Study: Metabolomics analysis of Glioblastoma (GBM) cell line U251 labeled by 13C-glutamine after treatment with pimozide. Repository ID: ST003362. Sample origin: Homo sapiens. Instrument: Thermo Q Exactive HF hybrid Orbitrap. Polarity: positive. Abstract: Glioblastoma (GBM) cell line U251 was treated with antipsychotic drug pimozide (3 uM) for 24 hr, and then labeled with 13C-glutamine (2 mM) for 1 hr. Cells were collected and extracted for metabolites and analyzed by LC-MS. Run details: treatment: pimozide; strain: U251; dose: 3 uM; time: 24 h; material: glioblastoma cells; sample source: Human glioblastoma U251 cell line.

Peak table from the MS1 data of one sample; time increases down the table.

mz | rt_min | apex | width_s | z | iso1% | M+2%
188.128 | 6.19 | 2.1e5 | 11 | - | - | -
421.254 | 6.19 | 1.9e5 | 7 | - | - | -
74.096 | 6.19 | 3.8e5 | 13 | - | - | -
280.263 | 6.19 | 3.2e5 | 13 | - | - | -
349.117 | 6.19 | 3.0e5 | 7 | - | - | -
206.103 | 6.19 | 3.0e5 | 4 | - | - | -
290.159 | 6.19 | 2.6e5 | 10 | - | - | -
377.228 | 6.19 | 2.4e5 | 7 | - | - | -
717.402 | 6.19 | 2.3e5 | 3 | - | - | -
354.133 | 6.19 | 2.3e5 | 6 | - | - | -
139.075 | 6.19 | 2.2e5 | 12 | - | - | -
324.201 | 6.19 | 2.2e5 | 6 | - | - | -
132.077 | 6.19 | 3.1e5 | 8 | - | - | -
162.058 | 6.19 | 3.1e5 | 8 | - | - | -
60.056 | 6.20 | 1.9e5 | 12 | - | - | -
88.021 | 6.20 | 4.3e5 | 2 | - | - | -
292.175 | 6.20 | 2.3e5 | 10 | - | - | -
155.106 | 6.20 | 1.8e5 | 11 | - | - | -
175.057 | 6.21 | 2.0e5 | 3 | - | - | -
716.734 | 6.21 | 2.4e5 | 3 | - | - | -
145.097 | 6.22 | 4.0e5 | 3 | - | - | -
278.159 | 6.22 | 4.1e5 | 8 | - | - | -
152.093 | 6.22 | 2.5e5 | 6 | - | - | -
137.096 | 6.22 | 1.8e5 | 6 | - | - | -
122.081 | 6.22 | 5.5e5 | 27 | - | - | -
415.164 | 6.22 | 3.1e5 | 2 | 1 | 19 | -
352.196 | 6.22 | 3.6e5 | 9 | - | - | -
192.069 | 6.22 | 2.5e5 | 8 | - | - | -
101.060 | 6.22 | 2.4e5 | 9 | - | - | -
311.127 | 6.22 | 2.2e5 | 3 | - | - | -
174.058 | 6.22 | 2.1e5 | 7 | - | - | -
113.059 | 6.22 | 2.0e5 | 11 | - | - | -
354.212 | 6.22 | 2.0e5 | 9 | - | - | -
419.315 | 6.22 | 1.9e5 | 6 | - | - | -
109.065 | 6.22 | 1.9e5 | 10 | - | - | -
282.279 | 6.23 | 4.2e5 | 6 | - | - | -
414.233 | 6.23 | 2.2e5 | 5 | - | - | -
398.237 | 6.23 | 1.8e5 | 5 | - | - | -
153.076 | 6.23 | 1.9e5 | 3 | - | - | -
340.196 | 6.23 | 3.2e5 | 8 | - | - | -
334.185 | 6.23 | 1.9e5 | 11 | - | - | -
426.233 | 6.23 | 1.7e5 | 5 | 1 | 34 | -
177.102 | 6.24 | 3.6e5 | 2 | 1 | 10 | -
148.042 | 6.24 | 7.4e5 | 6 | - | - | -
146.027 | 6.24 | 6.8e5 | 8 | - | - | -
330.059 | 6.24 | 5.3e5 | 4 | - | - | -
166.053 | 6.24 | 5.0e5 | 5 | - | - | -
130.050 | 6.24 | 3.4e5 | 5 | - | - | -
135.066 | 6.24 | 2.8e5 | 6 | - | - | -
100.021 | 6.24 | 2.3e5 | 5 | - | - | -
308.089 | 6.24 | 1.8e5 | 4 | - | - | -
149.023 | 6.24 | 1.7e5 | 7 | - | - | -
164.037 | 6.25 | 8.6e5 | 7 | - | - | -
176.055 | 6.25 | 5.8e5 | 5 | - | - | -
205.081 | 6.25 | 3.2e5 | 4 | - | - | -
182.081 | 6.25 | 2.8e5 | 2 | - | - | -
376.341 | 6.25 | 1.9e5 | 3 | - | - | -
127.086 | 6.26 | 1.7e5 | 4 | - | - | -
279.685 | 6.26 | 5.5e5 | 2 | 2 | 34 | -
117.102 | 6.26 | 2.5e5 | 8 | - | - | -
367.172 | 6.26 | 5.8e5 | 2 | - | - | -
619.175 | 6.26 | 2.2e5 | 3 | 1 | 48 | -
294.154 | 6.26 | 1.9e5 | 3 | - | - | -
172.144 | 6.26 | 8.6e5 | 2 | - | - | -
219.142 | 6.26 | 2.2e5 | 10 | - | - | -
237.087 | 6.27 | 6.8e5 | 4 | - | - | -
175.086 | 6.27 | 5.4e5 | 2 | - | - | -
249.097 | 6.27 | 3.7e5 | 3 | - | - | -
247.099 | 6.27 | 1.1e6 | 3 | - | - | -
126.966 | 6.27 | 4.3e5 | 3 | - | - | -
80.169 | 6.27 | 3.3e5 | 2 | - | - | -
80.172 | 6.27 | 4.5e5 | 3 | - | - | -
126.972 | 6.27 | 2.1e5 | 3 | - | - | -
80.397 | 6.28 | 1.8e5 | 3 | - | - | -
127.217 | 6.28 | 4.2e5 | 3 | - | - | -
146.582 | 6.28 | 3.9e5 | 2 | - | - | -
179.037 | 6.28 | 3.8e5 | 2 | - | - | -
178.029 | 6.28 | 1.8e5 | 3 | - | - | -
127.464 | 6.28 | 4.0e5 | 3 | - | - | -
79.697 | 6.28 | 2.0e5 | 3 | - | - | -
292.156 | 6.28 | 3.8e5 | 2 | - | - | -
618.173 | 6.29 | 1.1e6 | 7 | - | - | -
312.099 | 6.29 | 8.2e5 | 4 | - | - | -
613.156 | 6.29 | 7.5e5 | 9 | - | - | -
310.590 | 6.29 | 3.3e5 | 4 | - | - | -
79.798 | 6.29 | 2.9e5 | 2 | - | - | -
126.474 | 6.29 | 2.6e5 | 2 | - | - | -
344.226 | 6.29 | 2.2e5 | 3 | - | - | -
308.084 | 6.30 | 2.6e5 | 2 | - | - | -
640.155 | 6.30 | 2.1e5 | 6 | - | - | -
269.976 | 6.30 | 1.8e5 | 3 | - | - | -
300.200 | 6.30 | 1.9e5 | 1 | - | - | -
623.189 | 6.30 | 3.2e5 | 9 | - | - | -
223.107 | 6.30 | 1.9e5 | 2 | - | - | -
136.062 | 6.31 | 3.0e5 | 8 | - | - | -
144.102 | 6.31 | 2.5e5 | 4 | - | - | -
134.117 | 6.31 | 5.9e5 | 2 | - | - | -
165.113 | 6.31 | 2.5e5 | 2 | - | - | -
189.123 | 6.31 | 1.9e5 | 3 | - | - | -
614.158 | 6.31 | 1.8e5 | 7 | - | - | -
195.121 | 6.31 | 1.8e5 | 5 | - | - | -
148.060 | 6.32 | 1.8e5 | 3 | - | - | -
150.077 | 6.33 | 6.7e5 | 2 | - | - | -
146.092 | 6.33 | 4.2e5 | 3 | - | - | -
124.075 | 6.33 | 3.3e5 | 3 | - | - | -
176.037 | 6.33 | 2.7e5 | 6 | - | - | -
194.048 | 6.34 | 1.0e6 | 16 | - | - | -
134.060 | 6.34 | 9.1e5 | 2 | - | - | -
180.086 | 6.34 | 4.5e5 | 3 | - | - | -
198.097 | 6.34 | 3.7e5 | 2 | - | - | -
148.096 | 6.34 | 2.0e5 | 7 | - | - | -
153.073 | 6.34 | 3.8e5 | 2 | - | - | -
131.089 | 6.34 | 2.5e5 | 3 | - | - | -
171.101 | 6.34 | 1.9e5 | 1 | - | - | -
102.091 | 6.35 | 3.5e5 | 7 | - | - | -
140.068 | 6.35 | 5.0e5 | 3 | - | - | -
298.149 | 6.35 | 2.2e5 | 1 | - | - | -
476.393 | 6.35 | 1.9e5 | 2 | - | - | -
80.948 | 6.35 | 1.8e5 | 3 | - | - | -
203.052 | 6.36 | 3.9e5 | 2 | - | - | -
165.065 | 6.36 | 3.8e5 | 3 | - | - | -
452.247 | 6.36 | 3.7e5 | 4 | - | - | -
454.263 | 6.36 | 3.1e5 | 3 | - | - | -
514.284 | 6.36 | 2.8e5 | 2 | - | - | -
526.285 | 6.36 | 2.5e5 | 1 | - | - | -
334.185 | 6.36 | 2.4e5 | 4 | - | - | -
396.221 | 6.36 | 2.3e5 | 3 | - | - | -
410.237 | 6.36 | 2.3e5 | 2 | - | - | -
365.227 | 6.36 | 2.2e5 | 1 | - | - | -
349.116 | 6.36 | 2.0e5 | 3 | - | - | -
510.289 | 6.36 | 1.9e5 | 2 | - | - | -
219.026 | 6.36 | 1.8e5 | 2 | - | - | -
251.125 | 6.36 | 1.8e5 | 3 | - | - | -
377.228 | 6.36 | 1.8e5 | 1 | - | - | -
233.063 | 6.36 | 1.7e5 | 1 | - | - | -
440.248 | 6.36 | 5.4e5 | 2 | 1 | 15 | -
366.211 | 6.36 | 4.5e5 | 3 | - | - | -
424.253 | 6.36 | 3.0e5 | 2 | - | - | -
186.112 | 6.36 | 2.2e5 | 2 | - | - | -
284.126 | 6.36 | 2.2e5 | 2 | - | - | -
132.076 | 6.36 | 2.1e5 | 7 | - | - | -
196.063 | 6.36 | 1.9e5 | 2 | - | - | -
139.075 | 6.36 | 1.9e5 | 4 | - | - | -
324.200 | 6.36 | 1.8e5 | 1 | - | - | -
381.224 | 6.36 | 1.8e5 | 1 | - | - | -
73.078 | 6.36 | 1.7e5 | 1 | - | - | -
131.081 | 6.36 | 1.1e6 | 4 | - | - | -
122.081 | 6.36 | 5.5e5 | 4 | - | - | -
378.211 | 6.36 | 4.7e5 | 3 | - | - | -
119.083 | 6.36 | 4.2e5 | 2 | - | - | -
380.227 | 6.36 | 3.3e5 | 4 | - | - | -
115.075 | 6.36 | 3.1e5 | 6 | - | - | -
436.253 | 6.36 | 2.6e5 | 4 | - | - | -
392.227 | 6.36 | 2.5e5 | 3 | - | - | -
205.118 | 6.36 | 2.5e5 | 2 | - | - | -
422.237 | 6.36 | 2.3e5 | 2 | - | - | -
101.060 | 6.36 | 2.0e5 | 5 | - | - | -
480.279 | 6.36 | 1.9e5 | 1 | - | - | -
294.154 | 6.36 | 3.5e5 | 4 | - | - | -
362.216 | 6.36 | 2.2e5 | 3 | - | - | -
318.190 | 6.36 | 2.0e5 | 3 | - | - | -
466.264 | 6.36 | 2.0e5 | 3 | - | - | -
393.224 | 6.36 | 2.0e5 | 1 | - | - | -
528.300 | 6.36 | 1.9e5 | 1 | - | - | -
304.175 | 6.36 | 1.7e5 | 2 | - | - | -
408.222 | 6.36 | 1.6e5 | 2 | - | - | -
235.165 | 6.37 | 4.3e5 | 3 | - | - | -
262.050 | 6.37 | 2.3e5 | 2 | - | - | -
498.290 | 6.37 | 1.7e5 | 2 | - | - | -
109.101 | 6.37 | 1.7e5 | 5 | - | - | -
162.050 | 6.37 | 3.0e5 | 3 | - | - | -
203.138 | 6.38 | 5.1e5 | 2 | - | - | -
271.074 | 6.38 | 2.1e5 | 4 | - | - | -
339.175 | 6.38 | 2.0e5 | 1 | - | - | -
114.055 | 6.38 | 2.0e5 | 3 | - | - | -
426.232 | 6.38 | 1.8e5 | 2 | - | - | -
222.097 | 6.38 | 5.1e5 | 4 | - | - | -
183.101 | 6.38 | 2.5e5 | 7 | - | - | -
156.042 | 6.38 | 2.5e5 | 3 | - | - | -
398.237 | 6.38 | 1.9e5 | 4 | - | - | -
162.058 | 6.38 | 1.7e5 | 2 | - | - | -
348.200 | 6.38 | 1.7e5 | 4 | - | - | -
204.086 | 6.39 | 9.5e5 | 4 | - | - | -
186.076 | 6.39 | 3.6e5 | 3 | - | - | -
160.097 | 6.39 | 1.8e5 | 2 | - | - | -
158.092 | 6.40 | 2.5e5 | 2 | - | - | -
337.159 | 6.40 | 5.9e5 | 2 | - | - | -
156.102 | 6.40 | 2.6e5 | 2 | - | - | -
364.195 | 6.40 | 3.4e5 | 4 | - | - | -
369.212 | 6.40 | 1.7e5 | 2 | - | - | -
478.263 | 6.40 | 1.7e5 | 1 | - | - | -
342.176 | 6.41 | 2.3e5 | 2 | - | - | -
71.068 | 6.41 | 6.3e5 | 2 | - | - | -
260.053 | 6.41 | 4.3e5 | 3 | - | - | -
244.079 | 6.41 | 3.1e5 | 2 | - | - | -
150.077 | 6.41 | 2.5e5 | 2 | - | - | -
434.237 | 6.41 | 2.3e5 | 2 | - | - | -
443.249 | 6.41 | 2.1e5 | 2 | - | - | -
450.232 | 6.41 | 3.3e5 | 3 | - | - | -
376.195 | 6.41 | 3.2e5 | 3 | - | - | -
496.274 | 6.41 | 2.5e5 | 2 | - | - | -
562.408 | 6.41 | 2.3e5 | 3 | - | - | -
129.102 | 6.41 | 2.1e5 | 1 | - | - | -
122.084 | 6.42 | 6.9e5 | 3 | - | - | -
159.043 | 6.42 | 4.4e5 | 2 | - | - | -
72.072 | 6.42 | 3.6e5 | 4 | - | - | -
90.091 | 6.42 | 3.3e5 | 2 | - | - | -
241.167 | 6.42 | 1.1e6 | 2 | - | - | -
117.068 | 6.42 | 1.0e6 | 4 | - | - | -
123.091 | 6.42 | 8.0e5 | 3 | - | - | -
143.069 | 6.42 | 6.0e5 | 2 | - | - | -
160.034 | 6.42 | 3.3e5 | 2 | - | - | -
138.052 | 6.42 | 1.2e6 | 2 | - | - | -
438.232 | 6.42 | 4.3e5 | 4 | - | - | -
324.058 | 6.42 | 2.7e5 | 4 | - | - | -
174.123 | 6.43 | 8.6e5 | 3 | - | - | -
118.077 | 6.43 | 1.3e6 | 3 | - | - | -
154.026 | 6.43 | 9.7e5 | 3 | - | - | -
146.165 | 6.43 | 6.7e5 | 5 | - | - | -
422.237 | 6.43 | 4.8e5 | 3 | - | - | -
179.140 | 6.43 | 3.7e5 | 3 | - | - | -
199.064 | 6.43 | 3.2e5 | 3 | - | - | -
256.081 | 6.43 | 2.9e5 | 2 | - | - | -
512.269 | 6.43 | 2.5e5 | 3 | - | - | -
427.254 | 6.43 | 2.4e5 | 1 | - | - | -
120.102 | 6.43 | 1.3e6 | 7 | - | - | -
393.223 | 6.44 | 2.0e5 | 1 | - | - | -
116.426 | 6.44 | 2.3e5 | 2 | - | - | -
164.128 | 6.44 | 4.9e5 | 2 | - | - | -
115.075 | 6.44 | 1.8e5 | 1 | - | - | -
369.211 | 6.45 | 1.7e5 | 1 | - | - | -
114.091 | 6.45 | 1.4e6 | 2 | - | - | -
161.037 | 6.45 | 6.6e5 | 3 | - | - | -
203.223 | 6.45 | 1.8e5 | 5 | - | - | -
352.195 | 6.45 | 1.8e5 | 3 | - | - | -
305.134 | 6.45 | 2.0e5 | 1 | - | - | -
97.065 | 6.46 | 3.5e5 | 3 | - | - | -
278.159 | 6.46 | 2.0e5 | 3 | - | - | -
280.263 | 6.46 | 1.7e5 | 3 | - | - | -
111.080 | 6.46 | 1.9e5 | 4 | - | - | -
61.028 | 6.46 | 1.1e6 | 11 | - | - | -
146.582 | 6.46 | 6.1e5 | 2 | - | - | -
292.157 | 6.47 | 1.2e6 | 2 | 1 | 16 | 37
282.279 | 6.47 | 2.6e5 | 3 | - | - | -
192.123 | 6.47 | 2.9e5 | 2 | - | - | -
147.581 | 6.47 | 1.9e5 | 2 | - | - | -
122.080 | 6.47 | 1.9e5 | 4 | - | - | -
151.097 | 6.47 | 1.9e5 | 2 | - | - | -
307.082 | 6.48 | 1.9e5 | 4 | - | - | -
261.144 | 6.48 | 9.3e5 | 6 | 1 | 12 | -
220.081 | 6.48 | 1.0e6 | 4 | - | - | -
190.071 | 6.48 | 7.2e5 | 4 | - | - | -
130.050 | 6.48 | 6.2e5 | 4 | - | - | -
74.071 | 6.48 | 2.3e5 | 2 | - | - | -
309.591 | 6.48 | 2.2e5 | 4 | - | - | -
266.160 | 6.48 | 1.8e5 | 4 | - | - | -
69.045 | 6.49 | 1.4e6 | 2 | 1 | 4 | -
172.119 | 6.49 | 4.4e5 | 2 | - | - | -
497.059 | 6.49 | 2.0e5 | 7 | - | - | -
658.064 | 6.49 | 1.9e5 | 6 | - | - | -
255.097 | 6.50 | 1.4e6 | 2 | 1 | 12 | -
123.055 | 6.50 | 1.0e6 | 3 | 1 | 7 | -
183.086 | 6.50 | 4.8e5 | 2 | - | - | -
141.066 | 6.50 | 4.3e5 | 2 | 1 | 5 | -
144.102 | 6.50 | 2.8e5 | 9 | - | - | -
660.062 | 6.50 | 1.8e5 | 6 | - | - | -
258.108 | 6.50 | 2.7e5 | 2 | - | - | -
712.066 | 6.51 | 2.5e5 | 7 | - | - | -
501.054 | 6.51 | 1.8e5 | 7 | - | - | -
60.057 | 6.51 | 5.4e5 | 7 | - | - | -
457.111 | 6.51 | 1.6e5 | 3 | 1 | 19 | -
336.052 | 6.52 | 3.8e5 | 7 | - | - | -
155.087 | 6.52 | 7.3e5 | 2 | 1 | 4 | -
74.060 | 6.52 | 3.3e5 | 5 | - | - | -
721.052 | 6.54 | 2.0e5 | 7 | - | - | -
338.049 | 6.54 | 7.4e5 | 7 | - | - | -
719.055 | 6.54 | 6.4e5 | 8 | - | - | -
340.046 | 6.54 | 5.6e5 | 7 | - | - | -
446.053 | 6.54 | 4.2e5 | 7 | 1 | 22 | 60
707.072 | 6.54 | 3.8e5 | 7 | - | - | -
444.056 | 6.54 | 3.6e5 | 7 | - | - | -
342.043 | 6.54 | 2.5e5 | 6 | - | - | -
177.043 | 6.54 | 2.5e5 | 6 | - | - | -
179.040 | 6.54 | 2.3e5 | 6 | - | - | -
285.046 | 6.54 | 2.0e5 | 6 | - | - | -
552.060 | 6.54 | 1.7e5 | 6 | - | - | -
499.057 | 6.55 | 2.3e5 | 7 | - | - | -
176.055 | 6.55 | 4.1e5 | 2 | 1 | 6 | -
161.092 | 6.55 | 4.1e5 | 2 | - | - | -
148.097 | 6.55 | 1.6e5 | 2 | - | - | -
142.050 | 6.56 | 5.5e5 | 1 | 1 | 5 | -
262.128 | 6.56 | 3.8e5 | 2 | 1 | 17 | -
124.039 | 6.56 | 2.4e5 | 1 | - | - | -
246.090 | 6.56 | 1.1e6 | 2 | 1 | 9 | 8
228.099 | 6.56 | 6.1e5 | 2 | - | - | -
145.097 | 6.56 | 3.0e5 | 1 | - | - | -
216.098 | 6.57 | 7.1e5 | 1 | 1 | 6 | -
155.072 | 6.57 | 6.1e5 | 1 | 2 | 17 | -
102.055 | 6.57 | 1.7e5 | 1 | - | - | -
116.082 | 6.57 | 3.9e5 | 1 | - | - | -
734.995 | 6.57 | 1.7e5 | 1 | - | - | -
360.976 | 6.57 | 2.9e5 | 4 | - | - | -
139.098 | 6.57 | 2.0e5 | 1 | - | - | -
596.914 | 6.58 | 1.6e5 | 2 | - | - | -
823.701 | 6.58 | 2.4e5 | 2 | - | - | -
755.919 | 6.58 | 2.0e5 | 2 | - | - | -
857.569 | 6.58 | 2.0e5 | 1 | - | - | -
769.858 | 6.58 | 1.8e5 | 2 | - | - | -
400.838 | 6.58 | 1.7e5 | 2 | - | - | -
863.561 | 6.58 | 1.7e5 | 2 | - | - | -
190.823 | 6.58 | 1.3e6 | 2 | - | - | -
412.620 | 6.58 | 8.3e5 | 2 | - | - | -
840.635 | 6.58 | 3.9e5 | 2 | - | - | -
842.631 | 6.58 | 3.0e5 | 2 | - | - | -
603.385 | 6.58 | 2.6e5 | 2 | - | - | -
560.484 | 6.58 | 2.4e5 | 2 | - | - | -
626.309 | 6.58 | 2.4e5 | 2 | - | - | -
627.308 | 6.58 | 2.1e5 | 2 | - | - | -
607.379 | 6.58 | 2.0e5 | 2 | - | - | -
783.839 | 6.58 | 1.8e5 | 2 | - | - | -
136.940 | 6.59 | 1.2e6 | 2 | - | - | -
124.923 | 6.59 | 5.3e5 | 2 | - | - | -
605.381 | 6.59 | 3.8e5 | 2 | - | - | -
636.773 | 6.59 | 2.3e5 | 1 | - | - | -
624.312 | 6.59 | 2.1e5 | 1 | - | - | -
637.773 | 6.59 | 1.7e5 | 1 | - | - | -
817.710 | 6.59 | 7.7e5 | 2 | - | - | -
800.775 | 6.59 | 6.7e5 | 2 | - | - | -
486.552 | 6.59 | 5.8e5 | 2 | - | - | -
484.555 | 6.59 | 5.1e5 | 2 | - | - | -
838.638 | 6.59 | 4.8e5 | 2 | - | - | -
331.925 | 6.59 | 4.8e5 | 2 | - | - | -
408.625 | 6.59 | 4.7e5 | 2 | - | - | -
139.098 | 6.59 | 3.1e5 | 1 | - | - | -
606.381 | 6.59 | 2.9e5 | 2 | - | - | -
163.098 | 6.59 | 2.4e5 | 2 | - | - | -
613.847 | 6.59 | 2.3e5 | 2 | - | - | -
342.682 | 6.59 | 2.0e5 | 2 | - | - | -
635.776 | 6.59 | 1.9e5 | 1 | - | - | -
558.486 | 6.59 | 1.8e5 | 1 | - | - | -
339.043 | 6.59 | 1.8e5 | 2 | - | - | -
798.777 | 6.59 | 1.3e6 | 2 | - | - | -
758.915 | 6.59 | 1.2e6 | 3 | - | - | -
794.783 | 6.59 | 1.2e6 | 2 | 1 | 10 | -
779.845 | 6.59 | 1.1e6 | 2 | - | - | -
410.622 | 6.59 | 1.0e6 | 2 | - | - | -
340.684 | 6.59 | 8.6e5 | 2 | - | - | -
771.856 | 6.59 | 8.5e5 | 2 | - | - | -
819.707 | 6.59 | 7.4e5 | 2 | - | - | -
266.752 | 6.59 | 6.4e5 | 2 | - | - | -
815.713 | 6.59 | 6.0e5 | 2 | - | - | -
147.044 | 6.59 | 5.6e5 | 4 | - | - | -
760.912 | 6.59 | 5.2e5 | 3 | - | - | -
792.786 | 6.59 | 5.2e5 | 2 | - | - | -
781.842 | 6.59 | 4.9e5 | 2 | - | - | -
821.705 | 6.59 | 4.7e5 | 2 | - | - | -
414.617 | 6.59 | 4.6e5 | 2 | - | - | -
257.992 | 6.59 | 4.3e5 | 2 | - | - | -
140.082 | 6.59 | 3.6e5 | 3 | - | - | -
802.772 | 6.59 | 3.5e5 | 2 | - | - | -
836.640 | 6.59 | 3.5e5 | 1 | - | - | -
91.966 | 6.59 | 3.3e5 | 2 | - | - | -
488.550 | 6.59 | 3.3e5 | 2 | - | - | -
614.846 | 6.59 | 3.2e5 | 2 | - | - | -
615.844 | 6.59 | 3.1e5 | 2 | - | - | -
379.908 | 6.59 | 3.0e5 | 3 | - | - | -
333.922 | 6.59 | 2.9e5 | 2 | - | - | -
595.916 | 6.59 | 2.9e5 | 2 | - | - | -
616.843 | 6.59 | 2.9e5 | 2 | - | - | -
813.716 | 6.59 | 2.8e5 | 2 | - | - | -
482.558 | 6.59 | 2.5e5 | 1 | - | - | -
625.310 | 6.59 | 2.5e5 | 2 | - | - | -
861.564 | 6.59 | 2.2e5 | 1 | - | - | -
859.568 | 6.59 | 2.1e5 | 1 | - | - | -
766.383 | 6.59 | 2.1e5 | 1 | - | - | -
562.481 | 6.59 | 2.0e5 | 1 | - | - | -
118.889 | 6.59 | 1.9e5 | 2 | - | - | -
405.858 | 6.59 | 1.8e5 | 1 | - | - | -
834.645 | 6.59 | 1.7e5 | 1 | - | - | -
787.314 | 6.59 | 1.7e5 | 1 | - | - | -
593.918 | 6.59 | 2.5e5 | 2 | - | - | -
617.842 | 6.59 | 2.2e5 | 2 | - | - | -
762.909 | 6.59 | 2.1e5 | 3 | - | - | -
192.821 | 6.59 | 2.1e5 | 2 | - | - | -
468.581 | 6.59 | 1.9e5 | 2 | - | - | -
138.938 | 6.59 | 1.8e5 | 2 | - | - | -
628.307 | 6.59 | 1.8e5 | 2 | - | - | -
618.839 | 6.59 | 1.6e5 | 1 | - | - | -
133.059 | 6.60 | 7.4e5 | 2 | - | - | -
60.056 | 6.60 | 6.7e5 | 1 | - | - | -
61.028 | 6.60 | 6.4e5 | 1 | - | - | -
470.578 | 6.60 | 2.3e5 | 1 | - | - | -
592.920 | 6.60 | 2.1e5 | 2 | - | - | -
220.037 | 6.60 | 3.3e5 | 2 | - | - | -
604.383 | 6.60 | 2.8e5 | 2 | - | - | -
137.079 | 6.60 | 2.4e5 | 4 | - | - | -
750.927 | 6.60 | 9.8e5 | 3 | - | - | -
320.716 | 6.60 | 5.6e5 | 2 | - | - | -
322.713 | 6.60 | 3.8e5 | 2 | - | - | -
106.086 | 6.60 | 3.7e5 | 1 | - | - | -
